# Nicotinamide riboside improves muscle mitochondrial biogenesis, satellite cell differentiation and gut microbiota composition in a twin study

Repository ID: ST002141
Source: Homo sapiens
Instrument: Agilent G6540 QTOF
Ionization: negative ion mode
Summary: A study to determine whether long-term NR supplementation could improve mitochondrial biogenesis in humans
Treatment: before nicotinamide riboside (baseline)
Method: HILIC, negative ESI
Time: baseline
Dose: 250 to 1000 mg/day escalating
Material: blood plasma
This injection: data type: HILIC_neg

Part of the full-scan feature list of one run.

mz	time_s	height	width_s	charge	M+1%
386.995	375	8.5e2	13	-	-
416.999	375	8.5e2	7	-	-
503.006	375	8.0e2	5	-	-
451.002	375	8.0e2	9	-	-
368.994	376	1.1e3	6	-	-
356.999	376	1.0e3	6	-	-
471.003	376	9.8e2	4	-	-
286.992	376	9.6e2	6	-	-
486.997	376	9.3e2	20	-	-
566.999	376	9.1e2	7	-	-
555.001	376	9.0e2	13	-	-
324.997	376	9.0e2	7	-	-
633.002	376	8.9e2	10	-	-
366.997	376	8.6e2	17	-	-
203.020	376	8.0e2	4	-	-
530.998	376	8.0e2	21	-	-
218.990	376	1.2e3	10	-	-
454.995	376	1.0e3	34	-	-
302.989	376	9.8e2	12	-	-
794.998	376	9.7e2	6	-	-
127.051	376	9.4e2	3	-	-
402.995	376	9.4e2	11	-	-
384.996	376	9.2e2	26	-	-
515.001	376	8.7e2	7	-	-
630.998	376	8.6e2	5	-	-
651.001	376	8.5e2	54	-	-
306.996	376	8.4e2	9	-	-
573.002	376	8.1e2	7	-	-
226.995	376	7.9e2	6	-	-
480.994	376	7.9e2	9	-	-
276.995	377	1.3e3	5	-	-
590.999	377	1.2e3	4	-	-
623.003	377	1.0e3	12	-	-
568.994	377	9.2e2	17	-	-
250.994	377	8.7e2	20	-	-
599.002	377	8.4e2	28	-	-
373.000	378	9.4e2	13	-	-
517.001	378	8.6e2	15	-	-
605.003	378	8.3e2	7	-	-
585.003	378	8.0e2	9	-	-
228.993	378	7.9e2	8	-	-
420.997	378	9.6e2	8	-	-
606.998	378	8.0e2	10	-	-
481.004	378	7.9e2	6	-	-
686.997	379	9.2e2	17	-	-
542.993	379	8.7e2	14	-	-
94.995	379	8.1e2	11	-	-
426.988	379	8.0e2	15	-	-
388.999	380	1.0e3	17	-	-
344.986	380	9.8e2	4	-	-
376.989	380	9.6e2	20	-	-
500.996	380	9.3e2	12	-	-
659.000	380	8.3e2	29	-	-
418.994	380	1.1e3	6	-	-
296.995	380	8.9e2	16	-	-
562.996	380	8.7e2	10	-	-
456.991	380	8.6e2	11	-	-
564.999	381	1.0e3	31	-	-
560.997	381	8.1e2	12	-	-
537.004	381	8.1e2	12	-	-
340.997	381	8.7e2	23	-	-
131.046	382	1.0e3	2	-	-
442.995	383	8.9e2	34	-	-
226.991	383	8.5e2	4	-	-
521.004	383	8.1e2	8	-	-
493.004	383	8.0e2	6	-	-
401.001	383	8.7e2	5	-	-
1405.013	384	1.0e3	7	1	51
1057.999	384	9.8e2	9	-	-
300.005	384	9.7e2	6	-	-
314.991	384	9.5e2	20	-	-
346.000	384	9.1e2	7	-	-
340.993	384	8.6e2	6	-	-
538.996	384	8.3e2	6	-	-
1383.028	384	1.2e3	6	1	56
370.997	384	1.0e3	28	-	-
520.997	385	1.0e3	7	-	-
710.998	385	8.8e2	15	-	-
396.993	385	8.7e2	26	-	-
226.995	385	8.3e2	4	-	-
359.000	385	8.2e2	4	-	-
474.996	385	8.1e2	34	-	-
514.998	385	8.0e2	4	-	-
291.083	386	9.0e2	7	-	-
498.998	386	8.0e2	10	-	-
490.995	386	1.0e3	27	-	-
294.983	386	8.7e2	13	-	-
332.994	386	8.3e2	12	-	-
446.994	387	8.7e2	15	-	-
350.992	387	1.2e3	52	-	-
268.989	387	1.1e3	18	-	-
597.000	387	8.3e2	13	-	-
711.989	388	1.0e3	14	-	-
410.991	388	9.0e2	7	-	-
464.998	388	8.1e2	13	-	-
318.986	389	1.2e3	12	-	-
456.995	389	8.8e2	4	-	-
602.997	389	8.7e2	20	-	-
556.999	389	8.1e2	4	-	-
300.993	389	1.1e3	26	-	-
595.000	389	9.4e2	11	-	-
440.999	389	9.1e2	5	-	-
734.990	389	8.3e2	9	-	-
176.998	389	8.0e2	15	-	-
334.994	390	9.5e2	12	-	-
472.998	390	9.0e2	12	-	-
372.995	391	1.0e3	22	-	-
256.985	391	8.8e2	14	-	-
360.996	391	8.3e2	10	-	-
442.989	391	7.9e2	6	-	-
699.002	391	9.1e2	33	-	-
418.997	391	8.9e2	10	-	-
404.996	392	8.3e2	14	-	-
346.996	392	8.2e2	4	-	-
314.991	392	1.0e3	15	-	-
428.992	392	9.8e2	9	-	-
608.995	392	8.1e2	10	-	-
356.993	393	1.1e3	12	-	-
456.990	393	8.6e2	5	-	-
382.996	393	8.4e2	25	-	-
543.000	393	8.1e2	25	-	-
458.992	394	1.2e3	16	-	-
432.994	394	9.4e2	27	-	-
420.991	394	9.1e2	5	-	-
250.996	394	8.7e2	6	-	-
437.001	394	8.5e2	5	-	-
370.997	394	8.0e2	7	-	-
226.994	394	1.2e3	13	-	-
258.999	394	9.3e2	7	-	-
605.006	394	8.1e2	13	-	-
284.998	394	8.0e2	44	-	-
534.990	395	8.1e2	10	-	-
488.997	395	1.1e3	12	-	-
296.997	395	8.9e2	8	-	-
388.991	395	8.2e2	4	-	-
376.990	396	1.1e3	27	-	-
522.997	396	8.3e2	9	-	-
509.004	397	8.9e2	6	-	-
384.994	397	8.6e2	21	-	-
722.997	397	8.2e2	12	-	-
354.994	397	8.1e2	10	-	-
640.992	397	8.0e2	7	-	-
414.998	397	1.0e3	4	-	-
514.995	397	8.8e2	15	-	-
778.998	397	8.0e2	15	-	-
510.992	397	8.0e2	11	-	-
540.994	398	1.0e3	41	-	-
341.000	398	9.0e2	13	-	-
346.992	398	9.4e2	23	-	-
620.998	398	8.4e2	65	-	-
512.998	399	8.6e2	7	-	-
549.003	399	8.3e2	10	-	-
368.990	400	1.0e3	9	-	-
539.003	400	8.9e2	12	-	-
480.996	400	8.2e2	21	-	-
597.006	400	8.1e2	4	-	-
394.990	400	7.9e2	24	-	-
470.988	401	9.1e2	8	-	-
588.996	401	8.5e2	18	-	-
703.004	401	7.9e2	17	-	-
386.992	402	8.9e2	18	-	-
684.999	402	8.8e2	21	-	-
534.999	402	8.3e2	21	-	-
276.995	402	1.0e3	7	-	-
470.994	402	9.0e2	34	-	-
468.993	402	8.9e2	7	-	-
444.994	402	7.9e2	32	-	-
342.988	403	1.2e3	15	-	-
422.964	403	1.1e3	7	-	-
500.995	403	9.3e2	9	-	-
358.995	403	1.2e3	21	-	-
484.998	403	9.2e2	34	-	-
508.994	404	9.3e2	81	-	-
517.003	404	8.3e2	8	-	-
640.997	404	8.1e2	12	-	-
434.995	405	1.0e3	17	-	-
595.000	405	9.2e2	4	-	-
611.002	405	9.0e2	30	-	-
308.998	405	1.2e3	43	-	-
390.998	405	1.1e3	64	-	-
416.998	405	9.9e2	5	-	-
472.997	405	8.9e2	26	-	-
530.997	405	8.1e2	27	-	-
504.998	406	1.1e3	16	-	-
580.998	406	9.3e2	20	-	-
582.993	406	8.4e2	5	-	-
298.993	406	8.1e2	19	-	-
356.998	406	1.2e3	11	-	-
406.997	406	9.1e2	8	-	-
615.001	407	9.8e2	12	-	-
616.996	407	9.6e2	16	-	-
292.986	407	9.4e2	4	-	-
424.986	407	9.2e2	10	-	-
554.998	407	9.1e2	30	-	-
400.993	407	8.7e2	4	-	-
318.988	408	8.4e2	12	-	-
410.993	408	8.9e2	18	-	-
334.994	408	8.9e2	18	-	-
683.011	408	8.6e2	7	-	-
725.001	408	8.3e2	18	-	-
